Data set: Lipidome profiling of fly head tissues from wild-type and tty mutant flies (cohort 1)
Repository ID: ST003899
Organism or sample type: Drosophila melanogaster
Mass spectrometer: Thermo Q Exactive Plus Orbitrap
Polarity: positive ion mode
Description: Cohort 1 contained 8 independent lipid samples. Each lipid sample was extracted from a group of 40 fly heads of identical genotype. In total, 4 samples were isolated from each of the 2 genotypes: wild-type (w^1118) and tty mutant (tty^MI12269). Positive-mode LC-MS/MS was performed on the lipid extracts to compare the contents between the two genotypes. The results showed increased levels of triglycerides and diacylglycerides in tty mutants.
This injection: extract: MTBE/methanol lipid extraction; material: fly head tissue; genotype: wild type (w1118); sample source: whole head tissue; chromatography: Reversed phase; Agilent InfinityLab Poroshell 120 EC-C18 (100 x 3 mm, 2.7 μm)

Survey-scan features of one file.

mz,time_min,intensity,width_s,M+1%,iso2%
847.680,13.85,1.5e5,10,-,-
475.378,13.85,9.4e4,4,-,-
603.520,13.86,3.9e5,6,59,-
312.261,13.86,2.2e5,16,-,-
743.910,13.86,1.2e5,10,-,-
540.535,13.87,4.2e5,12,-,-
538.539,13.87,2.3e5,12,-,-
587.526,13.87,1.5e5,2,-,-
831.659,13.88,5.2e5,14,56,-
578.495,13.88,2.8e5,3,-,-
434.065,13.88,8.9e4,5,-,-
604.538,13.88,5.3e5,11,-,-
509.456,13.88,3.3e5,5,35,-
548.475,13.88,2.7e5,8,-,-
416.446,13.88,2.6e5,8,-,-
752.546,13.88,1.6e5,10,-,-
595.512,13.88,1.4e5,6,-,-
558.473,13.88,9.5e4,9,-,-
565.483,13.89,3.1e5,10,-,-
772.629,13.90,2.9e5,6,-,-
768.540,13.90,2.2e5,12,-,-
605.524,13.90,1.7e5,7,-,-
727.937,13.90,9.4e4,7,-,-
748.566,13.91,5.3e5,11,-,-
830.683,13.91,4.3e5,11,-,-
588.543,13.91,3.5e5,11,-,-
564.535,13.91,3.2e5,5,-,-
747.607,13.91,2.4e5,4,-,-
610.541,13.91,2.1e5,7,-,-
553.539,13.91,1.7e5,6,-,-
736.609,13.91,1.6e5,10,-,-
318.191,13.91,9.1e4,10,-,-
801.619,13.92,3.7e5,11,-,-
584.561,13.92,2.0e5,16,-,-
397.383,13.92,9.7e4,5,-,-
632.525,13.93,4.0e5,12,53,-
594.509,13.93,2.6e5,11,-,-
608.561,13.93,1.3e5,3,-,-
534.524,13.93,1.3e5,7,-,-
527.467,13.93,9.5e4,5,-,-
764.638,13.93,7.6e4,3,-,-
539.541,13.93,6.3e4,5,-,-
815.664,13.94,4.4e5,12,80,-
806.647,13.94,1.4e5,5,-,-
604.509,13.94,1.1e5,12,-,-
566.486,13.94,1.1e5,10,-,-
514.483,13.94,7.3e4,5,-,-
608.468,13.95,2.8e5,8,-,-
746.603,13.95,4.9e5,10,-,-
552.535,13.95,3.7e5,11,-,-
587.521,13.95,3.2e5,6,-,-
553.483,13.95,1.7e5,8,-,-
705.590,13.95,1.7e5,3,-,-
755.578,13.95,1.1e5,9,-,-
340.293,13.95,1.1e5,13,-,-
754.536,13.95,1.1e5,9,-,-
565.539,13.95,1.0e5,8,-,-
578.551,13.95,8.9e4,8,-,-
589.948,13.95,8.1e4,7,-,-
591.947,13.95,7.4e4,9,-,-
587.465,13.96,1.8e5,10,-,-
844.653,13.96,1.7e5,4,-,-
448.350,13.96,1.4e5,21,-,-
817.670,13.96,1.2e5,6,-,-
700.573,13.96,9.6e4,7,-,-
430.259,13.97,1.1e5,9,-,-
425.362,13.97,9.0e4,8,-,-
754.575,13.98,2.3e5,5,-,-
603.504,13.98,1.4e5,3,-,-
689.197,13.98,1.3e5,5,-,-
585.565,13.98,1.2e5,14,-,-
393.409,13.98,9.8e4,9,-,-
327.289,13.98,8.0e4,7,-,-
337.274,13.99,2.8e5,16,-,-
535.473,13.99,2.6e5,11,-,-
790.559,13.99,1.3e5,14,-,-
729.187,13.99,9.7e4,9,-,-
306.264,13.99,8.5e4,4,-,-
569.497,13.99,5.4e4,3,-,-
707.568,14.00,2.8e5,9,-,-
588.518,14.00,1.2e5,9,-,-
486.356,14.00,9.4e4,5,-,-
591.499,14.01,1.9e5,8,-,-
752.565,14.01,1.5e5,2,-,-
636.557,14.01,1.5e5,6,-,-
563.540,14.01,1.5e5,10,-,-
613.480,14.01,1.5e5,10,-,-
596.489,14.01,1.4e5,12,-,-
609.471,14.01,1.2e5,6,-,-
739.572,14.01,3.8e5,5,36,-
529.462,14.01,1.7e5,9,-,-
830.635,14.01,1.2e5,15,-,-
738.624,14.01,1.1e5,5,-,-
791.663,14.01,1.0e5,5,-,-
723.564,14.02,2.1e5,10,-,-
810.599,14.02,2.1e5,7,54,-
666.464,14.02,1.2e5,12,-,-
515.559,14.02,1.2e5,7,-,-
403.233,14.02,1.2e5,9,-,-
614.484,14.02,1.1e5,6,-,-
308.279,14.02,9.7e4,9,-,-
359.315,14.02,6.7e4,3,-,-
576.572,14.03,2.3e5,8,39,-
736.542,14.03,1.4e5,9,-,-
805.679,14.03,1.2e5,9,-,-
670.504,14.03,1.2e5,8,-,-
563.516,14.03,7.7e4,7,-,-
432.332,14.03,7.6e4,17,-,-
774.645,14.04,1.4e5,11,71,-
500.540,14.04,1.2e5,8,-,-
604.525,14.04,1.1e5,7,-,-
472.436,14.04,9.2e4,8,-,-
686.556,14.04,7.5e4,8,-,-
706.594,14.04,6.8e4,2,-,-
589.530,14.05,2.5e5,4,-,-
743.606,14.05,1.8e5,8,-,-
721.508,14.05,1.3e5,8,-,-
778.623,14.05,1.2e5,10,-,-
774.628,14.06,5.3e5,11,-,-
766.580,14.06,3.5e5,11,-,-
708.512,14.06,3.3e5,10,-,-
789.547,14.06,1.4e5,3,-,-
611.534,14.06,1.3e5,9,-,-
572.540,14.06,1.0e5,4,-,-
388.212,14.06,8.3e4,5,-,-
820.662,14.06,6.9e4,4,-,-
665.461,14.07,5.7e5,11,-,-
667.671,14.07,2.8e5,11,50,-
514.556,14.07,2.4e5,9,-,-
524.476,14.07,2.3e5,12,-,-
848.693,14.07,1.6e5,5,-,-
654.659,14.07,1.5e5,9,-,-
496.509,14.07,1.3e5,12,-,-
606.535,14.07,1.3e5,5,-,-
852.514,14.07,9.8e4,4,-,-
407.283,14.07,7.1e4,4,-,-
791.625,14.08,5.8e5,10,-,-
626.233,14.08,2.7e5,9,55,-
709.516,14.08,1.7e5,7,-,-
587.514,14.08,1.6e5,3,-,-
528.535,14.08,1.2e5,6,-,-
368.264,14.08,1.1e5,6,-,-
576.549,14.08,9.9e4,10,-,-
605.550,14.09,4.3e5,12,42,-
589.541,14.09,2.6e5,7,47,-
691.564,14.09,2.1e5,6,-,-
550.629,14.09,1.5e5,6,-,-
603.508,14.09,1.3e5,5,-,-
731.202,14.09,1.3e5,11,-,-
693.563,14.09,1.1e5,13,-,-
737.545,14.09,9.2e4,3,-,-
536.476,14.09,8.7e4,4,-,-
578.505,14.09,7.5e4,3,-,-
453.430,14.09,5.3e4,6,-,-
573.492,14.10,4.0e5,5,29,-
560.516,14.10,3.2e5,10,-,-
775.632,14.10,1.7e5,4,-,-
590.529,14.10,1.7e5,7,-,-
588.530,14.10,1.6e5,22,-,-
598.531,14.10,1.5e5,12,-,-
819.685,14.10,1.4e5,4,-,-
451.451,14.10,8.0e4,11,-,-
776.617,14.11,4.8e5,13,73,-
847.690,14.11,2.2e5,12,-,-
541.483,14.11,1.8e5,6,-,-
834.677,14.11,1.4e5,6,-,-
563.465,14.11,8.7e4,5,-,-
577.498,14.11,8.2e4,9,-,-
493.498,14.11,7.1e4,5,-,-
331.284,14.11,6.0e4,6,-,-
721.613,14.12,2.5e5,11,-,-
523.472,14.14,5.9e5,12,-,-
818.683,14.14,3.9e5,15,-,-
606.523,14.14,8.4e4,3,-,-
833.674,14.15,2.0e5,11,-,-
465.467,14.15,1.4e5,7,-,-
750.582,14.15,9.5e4,8,-,-
306.264,14.15,5.2e4,4,-,-
692.559,14.16,2.7e5,13,-,-
560.540,14.16,1.1e5,9,-,-
750.579,14.16,1.1e5,10,-,-
653.656,14.17,2.9e5,13,-,-
707.543,14.17,8.6e4,7,-,-
563.465,14.17,6.6e4,6,-,-
316.321,14.17,5.9e4,7,-,-
768.552,14.18,5.8e5,14,57,-
592.566,14.18,3.4e5,12,33,-
325.274,14.18,2.1e5,5,-,-
605.535,14.18,2.0e5,5,-,-
743.576,14.18,1.7e5,5,-,-
639.496,14.18,1.3e5,8,-,-
590.548,14.18,1.2e5,9,-,-
510.525,14.18,1.2e5,14,-,-
625.551,14.18,1.1e5,6,-,-
729.941,14.18,1.0e5,10,-,-
617.513,14.18,9.1e4,8,-,-
561.488,14.18,9.1e4,12,-,-
628.531,14.18,7.7e4,3,-,-
382.316,14.18,7.4e4,4,-,-
599.508,14.19,5.0e5,11,-,-
